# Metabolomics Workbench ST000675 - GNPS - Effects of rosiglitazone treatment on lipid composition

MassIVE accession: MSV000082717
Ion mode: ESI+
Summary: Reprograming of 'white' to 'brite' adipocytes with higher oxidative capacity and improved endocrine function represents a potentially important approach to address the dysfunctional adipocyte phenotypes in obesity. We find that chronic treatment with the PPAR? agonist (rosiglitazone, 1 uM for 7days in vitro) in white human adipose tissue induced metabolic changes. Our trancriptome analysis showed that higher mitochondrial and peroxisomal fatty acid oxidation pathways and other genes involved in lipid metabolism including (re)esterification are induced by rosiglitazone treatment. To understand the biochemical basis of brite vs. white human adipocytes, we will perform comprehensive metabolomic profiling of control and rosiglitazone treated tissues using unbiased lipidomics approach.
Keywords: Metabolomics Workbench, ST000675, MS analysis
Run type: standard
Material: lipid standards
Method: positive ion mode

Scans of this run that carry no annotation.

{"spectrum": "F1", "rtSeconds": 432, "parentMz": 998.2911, "msms": {"147.0652": 5, "207.0318": 7, "221.0841": 11, "223.0631": 17, "266.9989": 26, "281.0509": 73, "297.0824": 17, "341.0185": 88, "355.0707": 231, "371.1017": 251, "415.0388": 12, "429.0894": 187, "445.1205": 152, "503.1078": 94, "519.1417": 32, "593.1636": 7, "725.1685": 7, "741.1995": 8, "963.2454": 147, "998.2889": 1000}}

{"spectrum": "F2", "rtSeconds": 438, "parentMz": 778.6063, "msms": {"184.0728": 464, "209.0288": 62, "221.0472": 286, "235.0271": 44, "388.2403": 84, "447.2192": 120, "473.3276": 132, "473.3499": 31, "491.3448": 197, "538.4102": 132, "577.7037": 68, "579.5395": 866, "593.5273": 69, "593.5554": 277, "611.2437": 106, "672.4972": 37, "718.4622": 477, "720.5289": 96, "725.6343": 115, "743.6231": 1000, "761.6403": 157}}

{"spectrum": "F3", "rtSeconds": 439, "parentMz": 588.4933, "msms": {"74.0983": 1000, "505.2007": 252}}

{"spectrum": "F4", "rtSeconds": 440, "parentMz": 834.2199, "msms": {"147.0665": 8, "207.0351": 13, "223.0660": 31, "250.9725": 6, "265.0164": 7, "267.0005": 50, "281.0507": 89, "285.0134": 5, "297.0775": 26, "341.0154": 69, "355.0709": 312, "369.9193": 8, "371.1024": 279, "429.0893": 127, "445.1218": 116, "447.1013": 24, "503.1150": 10, "503.1329": 5, "521.1321": 9, "709.8508": 9, "774.2047": 7, "834.2223": 1000}}

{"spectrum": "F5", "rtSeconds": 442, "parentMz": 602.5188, "msms": {"88.0792": 28, "88.1138": 670, "355.0853": 9, "602.5148": 1000}}

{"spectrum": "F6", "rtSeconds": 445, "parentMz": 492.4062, "msms": {"59.0655": 31, "60.0873": 31, "88.1084": 38, "101.1060": 40, "102.1285": 1000, "251.0459": 187, "251.0520": 71, "307.1026": 195, "307.1173": 141, "363.1623": 144, "363.1768": 238, "369.0145": 128, "381.0570": 26, "391.1880": 79, "411.1042": 280, "419.2225": 82, "419.2401": 201, "457.1728": 143, "475.1914": 78, "475.3017": 734, "492.3997": 346}}

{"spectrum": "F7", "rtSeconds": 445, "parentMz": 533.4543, "msms": {"89.0006": 10, "89.0093": 12, "115.0234": 76, "116.0275": 23, "143.0142": 238, "143.1563": 25, "144.0133": 75, "144.0282": 23, "161.0268": 45, "329.1944": 39, "329.2266": 101, "330.2186": 271, "515.4139": 12, "516.4196": 1000}}

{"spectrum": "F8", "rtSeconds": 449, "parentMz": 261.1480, "msms": {"98.9761": 1000, "99.9786": 612, "99.9862": 87, "140.0022": 579, "140.9630": 62, "141.0043": 353, "159.0267": 529, "159.9689": 133, "159.9957": 265, "160.0332": 133}}

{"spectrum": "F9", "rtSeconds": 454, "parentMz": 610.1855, "msms": {"221.0842": 136, "266.9994": 98, "281.0510": 212, "326.9604": 16, "355.0556": 79, "355.0715": 459, "400.9853": 103, "400.9978": 86, "415.0266": 35, "489.0632": 95, "610.1858": 1000}}

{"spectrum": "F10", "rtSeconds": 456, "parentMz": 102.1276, "msms": {"53.0038": 9, "57.0746": 13, "58.0694": 94, "60.0479": 607, "60.0853": 164, "72.0805": 10, "74.0991": 68, "84.0878": 6, "102.1297": 1000}}

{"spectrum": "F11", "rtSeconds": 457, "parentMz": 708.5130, "msms": {"383.1301": 18, "495.2635": 218, "551.3109": 55, "551.3407": 109, "607.3989": 476, "663.4514": 636, "708.5101": 1000}}

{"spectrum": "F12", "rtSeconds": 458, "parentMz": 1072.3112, "msms": {"207.0322": 7, "221.0863": 13, "223.0632": 10, "266.9979": 20, "281.0506": 57, "295.1046": 6, "297.0824": 12, "341.0177": 50, "355.0702": 214, "369.1217": 6, "371.1015": 201, "415.0340": 12, "429.0880": 150, "445.1183": 147, "503.1056": 64, "519.1379": 26, "577.1240": 19, "593.1552": 6, "799.1765": 7, "1021.2258": 11, "1037.2662": 139, "1072.3062": 1000}}

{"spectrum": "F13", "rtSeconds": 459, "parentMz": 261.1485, "msms": {"98.9755": 1000, "99.9777": 233, "140.0017": 276, "141.0031": 246, "158.9897": 49, "159.0414": 147, "160.0361": 164}}

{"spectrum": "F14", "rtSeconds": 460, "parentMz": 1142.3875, "msms": {"88.1127": 1000}}

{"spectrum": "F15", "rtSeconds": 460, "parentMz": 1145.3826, "msms": {"88.1146": 139, "1110.2949": 246, "1145.3969": 1000}}

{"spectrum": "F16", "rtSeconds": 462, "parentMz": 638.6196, "msms": {"59.0652": 154, "74.0974": 16, "283.2577": 63, "310.3104": 33, "537.4042": 22, "565.5576": 22, "565.5717": 67, "638.6242": 1000}}

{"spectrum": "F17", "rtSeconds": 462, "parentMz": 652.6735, "msms": {"88.1130": 180, "262.2287": 26, "652.6770": 1000}}

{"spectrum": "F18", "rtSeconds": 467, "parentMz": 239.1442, "msms": {"59.0534": 100, "77.0358": 153, "84.0457": 120, "105.0354": 520, "155.0993": 108, "163.0722": 1000}}

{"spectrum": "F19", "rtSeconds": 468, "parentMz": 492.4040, "msms": {"59.0648": 20, "60.0883": 30, "100.1082": 65, "102.1275": 1000, "251.0512": 186, "266.0974": 42, "307.1126": 335, "363.1629": 447, "363.1821": 157, "383.0173": 85, "383.0298": 76, "397.0869": 69, "411.0773": 53, "411.1060": 53, "419.2399": 258, "475.2789": 57, "475.3073": 596}}

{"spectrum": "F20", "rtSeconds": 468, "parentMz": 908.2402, "msms": {"147.0649": 12, "207.0262": 9, "223.0622": 29, "266.9998": 22, "281.0501": 63, "297.0858": 27, "299.0620": 8, "341.0173": 93, "355.0708": 211, "371.1008": 215, "415.0430": 16, "429.0906": 126, "445.1207": 152, "503.1030": 8, "519.1394": 42, "521.1101": 8, "908.2398": 1000}}

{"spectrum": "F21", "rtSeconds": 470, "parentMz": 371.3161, "msms": {"59.0632": 1000, "88.1097": 72, "88.1164": 36, "98.9780": 13, "111.0366": 41, "111.0450": 41, "129.0582": 131, "147.0727": 109, "155.0816": 64, "192.1391": 18, "222.9910": 57, "248.9783": 81, "309.0023": 68, "311.0538": 90}}

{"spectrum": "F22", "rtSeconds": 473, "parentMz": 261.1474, "msms": {"54.9928": 46, "98.9765": 1000, "99.9789": 232, "99.9916": 46, "114.0664": 66, "140.0010": 238, "140.9603": 129, "140.9796": 55, "141.0051": 312, "141.0419": 165, "158.9951": 273, "159.0341": 254, "159.9704": 264, "159.9986": 176, "160.0357": 352, "200.0194": 88, "200.9336": 121, "200.9572": 88, "200.9766": 44, "200.9947": 88, "201.0310": 241, "201.0679": 263, "219.0932": 229, "220.0553": 115, "220.0689": 46, "220.1066": 69, "242.9642": 145, "244.1194": 73}}

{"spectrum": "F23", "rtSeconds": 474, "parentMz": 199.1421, "msms": {"57.9438": 184, "98.9615": 421, "98.9756": 60, "113.9823": 65, "116.9678": 33, "130.9665": 242, "157.9760": 1000}}

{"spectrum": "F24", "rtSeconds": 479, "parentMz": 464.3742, "msms": {"73.0497": 27, "74.0992": 496, "207.0346": 31, "223.0612": 151, "326.9876": 39, "341.0187": 177, "341.0333": 59, "342.0179": 79, "343.0164": 415, "429.0891": 276, "431.0878": 210, "447.1189": 586, "464.3760": 1000}}

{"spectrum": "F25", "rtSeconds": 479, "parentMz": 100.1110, "msms": {"55.0574": 963, "58.0686": 150, "59.0517": 82, "59.0637": 113, "59.0773": 26, "83.0869": 827, "100.1148": 1000}}

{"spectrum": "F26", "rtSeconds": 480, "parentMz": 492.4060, "msms": {"60.0850": 11, "88.1258": 14, "102.1290": 1000, "251.0514": 128, "307.1063": 361, "340.9819": 109, "363.1650": 239, "363.1841": 285, "367.0363": 113, "369.0183": 57, "383.0271": 86, "411.0905": 269, "419.2369": 387, "457.1776": 220, "475.1844": 96, "475.2955": 519, "475.3160": 150, "492.4046": 610}}

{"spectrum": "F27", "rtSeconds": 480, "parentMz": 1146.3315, "msms": {"207.0309": 5, "221.0844": 13, "223.0628": 8, "266.9978": 19, "281.0507": 46, "295.1031": 7, "297.0822": 8, "341.0155": 61, "355.0700": 183, "371.1009": 161, "415.0359": 9, "429.0886": 149, "445.1201": 117, "503.1060": 49, "519.1395": 23, "577.1222": 14, "651.1443": 9, "1095.2617": 10, "1111.2880": 137, "1146.3264": 1000}}

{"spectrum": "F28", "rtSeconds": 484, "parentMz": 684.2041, "msms": {"73.0484": 8, "147.0647": 15, "207.0324": 31, "221.0843": 55, "266.9995": 26, "281.0503": 36, "295.1037": 13, "324.9876": 11, "341.0184": 200, "355.0702": 116, "400.9850": 20, "429.0889": 274, "445.1202": 6, "475.0116": 6, "489.0550": 11, "684.2028": 1000}}

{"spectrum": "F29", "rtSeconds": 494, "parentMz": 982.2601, "msms": {"207.0315": 8, "223.0604": 9, "266.9996": 20, "281.0497": 44, "297.0802": 16, "341.0195": 70, "355.0696": 181, "371.1021": 173, "429.0896": 94, "445.1201": 128, "503.1049": 30, "519.1431": 24, "595.1430": 6, "982.2593": 1000}}

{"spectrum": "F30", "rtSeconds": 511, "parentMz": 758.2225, "msms": {"147.0656": 18, "207.0315": 15, "221.0840": 36, "266.9994": 10, "281.0515": 167, "295.1044": 9, "326.9655": 17, "341.0187": 82, "355.0710": 53, "415.0374": 57, "429.0896": 84, "503.1087": 121, "758.2222": 1000}}

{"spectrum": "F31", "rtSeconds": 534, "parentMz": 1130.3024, "msms": {"223.0636": 5, "266.9992": 14, "281.0518": 33, "297.0826": 9, "341.0169": 42, "355.0702": 128, "371.1014": 164, "415.0362": 7, "429.0886": 84, "445.1200": 120, "503.1071": 19, "519.1387": 25, "593.1578": 9, "1130.2946": 1000}}

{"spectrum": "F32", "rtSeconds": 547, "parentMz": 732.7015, "msms": {"88.1133": 147, "207.0282": 5, "281.0490": 6, "355.0714": 15, "357.0707": 6, "371.0947": 13, "372.1022": 6, "547.3400": 5, "715.5267": 12, "732.7000": 1000}}

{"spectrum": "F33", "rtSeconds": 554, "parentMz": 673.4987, "msms": {"283.2137": 15, "358.3424": 228, "638.6149": 1000, "638.6536": 44, "640.5996": 22, "640.6264": 119, "641.6324": 22}}

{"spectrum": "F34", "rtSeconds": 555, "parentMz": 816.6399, "msms": {"337.2423": 102, "397.3044": 10, "579.5324": 11, "696.5819": 286, "697.5851": 14, "754.5454": 35, "756.5228": 44, "756.5520": 16, "756.6097": 1000, "757.6050": 40, "757.6246": 26, "816.6406": 22}}

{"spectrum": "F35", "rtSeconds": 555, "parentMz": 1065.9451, "msms": {"113.1310": 27, "149.0197": 29, "149.0257": 76, "167.0381": 25, "261.1453": 39, "279.1535": 37, "279.1650": 45, "360.3535": 63, "391.2841": 1000, "391.3431": 23, "408.3159": 23, "640.6270": 958, "658.6578": 22, "675.6602": 200, "675.6803": 84, "1025.9083": 18, "1065.9500": 209}}

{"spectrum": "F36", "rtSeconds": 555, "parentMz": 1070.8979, "msms": {"413.2690": 842, "414.2581": 15, "414.2840": 15, "679.5933": 47, "680.6265": 1000, "1070.8961": 912}}

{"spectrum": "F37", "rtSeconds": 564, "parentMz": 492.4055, "msms": {"60.0841": 23, "88.1124": 25, "102.1285": 1000, "251.0469": 59, "307.1111": 83, "354.9999": 10, "363.1717": 192, "369.0110": 84, "383.0354": 11, "391.2909": 11, "397.0838": 25, "399.0484": 38, "411.0966": 63, "419.2374": 148, "457.1709": 20, "475.1755": 64, "475.2961": 233, "492.4036": 495}}

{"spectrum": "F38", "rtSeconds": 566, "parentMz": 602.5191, "msms": {"88.1143": 579, "89.0629": 13, "212.1239": 49, "272.9334": 11, "525.2203": 101, "537.2726": 16, "555.2632": 56, "602.5164": 1000}}

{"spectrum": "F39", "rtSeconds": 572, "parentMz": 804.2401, "msms": {"73.0501": 47, "147.0645": 49, "207.0305": 159, "223.0650": 228, "266.9969": 128, "281.0531": 427, "297.0869": 212, "341.0213": 290, "355.0716": 1000, "371.1034": 683, "414.2600": 56, "415.0392": 61, "429.0856": 308, "445.1073": 94, "445.1277": 175, "499.6790": 233, "500.6863": 199, "501.6963": 105, "503.1039": 114, "519.1376": 53, "611.8707": 58, "611.9039": 63, "612.8743": 137, "612.9007": 74, "742.0682": 58, "786.0905": 48, "786.1578": 48, "804.2376": 794}}

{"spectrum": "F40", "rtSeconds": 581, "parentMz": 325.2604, "msms": {"88.1136": 584, "208.1751": 49, "222.9778": 352, "238.1607": 104, "264.9884": 1000, "325.2645": 152}}

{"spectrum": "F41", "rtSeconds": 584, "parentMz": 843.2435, "msms": {"207.0331": 56, "221.0883": 52, "223.0558": 35, "223.0648": 129, "266.9950": 115, "267.9993": 38, "281.0539": 289, "282.0560": 158, "297.0828": 27, "341.0164": 130, "343.0085": 43, "355.0696": 575, "356.0755": 266, "357.0671": 251, "371.1053": 332, "372.0864": 30, "372.1057": 189, "373.0988": 68, "373.1170": 60, "429.0808": 178, "430.0910": 106, "431.0858": 146, "445.1256": 190, "446.1170": 182, "843.2458": 1000}}

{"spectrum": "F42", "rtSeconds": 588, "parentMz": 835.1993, "msms": {"529.7300": 19, "530.7324": 205, "531.7371": 195, "532.7480": 203, "533.7491": 66, "610.8587": 24, "610.8743": 125, "610.9055": 16, "611.8829": 170, "612.8857": 47, "715.4726": 17, "835.1942": 1000}}

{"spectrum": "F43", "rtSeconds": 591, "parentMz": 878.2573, "msms": {"73.0503": 16, "147.0653": 17, "207.0307": 62, "221.0843": 21, "223.0638": 87, "266.9994": 127, "281.0514": 257, "297.0799": 78, "341.0174": 283, "355.0703": 756, "371.1017": 549, "415.0378": 47, "429.0923": 281, "445.1203": 286, "503.1034": 60, "503.1254": 21, "519.1411": 50, "878.2555": 1000}}

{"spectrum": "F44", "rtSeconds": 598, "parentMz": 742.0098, "msms": {"576.8465": 10, "577.8544": 303, "659.9329": 118, "742.0099": 1000}}

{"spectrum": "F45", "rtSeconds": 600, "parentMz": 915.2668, "msms": {"221.0789": 14, "223.0622": 14, "266.9955": 110, "281.0505": 257, "297.0840": 42, "341.0177": 158, "355.0707": 450, "371.1052": 501, "429.0873": 247, "445.1208": 181, "915.2651": 1000}}

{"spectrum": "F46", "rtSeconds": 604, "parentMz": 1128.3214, "msms": {"207.0327": 8, "221.0849": 31, "266.9998": 5, "281.0520": 43, "295.1042": 15, "341.0189": 25, "355.0706": 114, "369.1223": 11, "415.0389": 11, "429.0903": 125, "503.1090": 39, "577.1285": 12, "651.1494": 7, "1111.2931": 28, "1128.3193": 1000}}

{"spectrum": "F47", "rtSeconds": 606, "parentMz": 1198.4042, "msms": {"88.1138": 152, "1162.3450": 6, "1198.3940": 1000}}

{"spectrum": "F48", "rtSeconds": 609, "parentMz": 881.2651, "msms": {"575.7955": 14, "576.8044": 146, "577.8115": 163, "578.8187": 158, "579.8227": 128, "580.8306": 74, "581.8444": 27, "607.8510": 17, "608.8616": 107, "609.8660": 89, "610.8782": 81, "611.8819": 64, "612.8903": 35, "613.8992": 7, "878.4669": 7, "881.2659": 1000}}

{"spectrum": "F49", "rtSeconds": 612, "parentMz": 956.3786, "msms": {"88.1133": 120, "89.1166": 14, "291.2338": 13, "347.2643": 10, "359.0483": 10, "896.3604": 6, "939.7291": 23, "939.7695": 118, "956.3753": 1000}}

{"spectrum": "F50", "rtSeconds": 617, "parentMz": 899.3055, "msms": {"593.8395": 19, "594.8457": 202, "595.8513": 226, "596.8584": 144, "597.8610": 45, "598.8646": 6, "609.8721": 8, "610.8734": 115, "611.8801": 122, "612.8893": 68, "613.8943": 25, "899.3077": 1000}}

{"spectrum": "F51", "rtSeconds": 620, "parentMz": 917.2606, "msms": {"611.8796": 22, "612.8871": 220, "613.8923": 114, "614.9043": 7, "917.2704": 1000}}
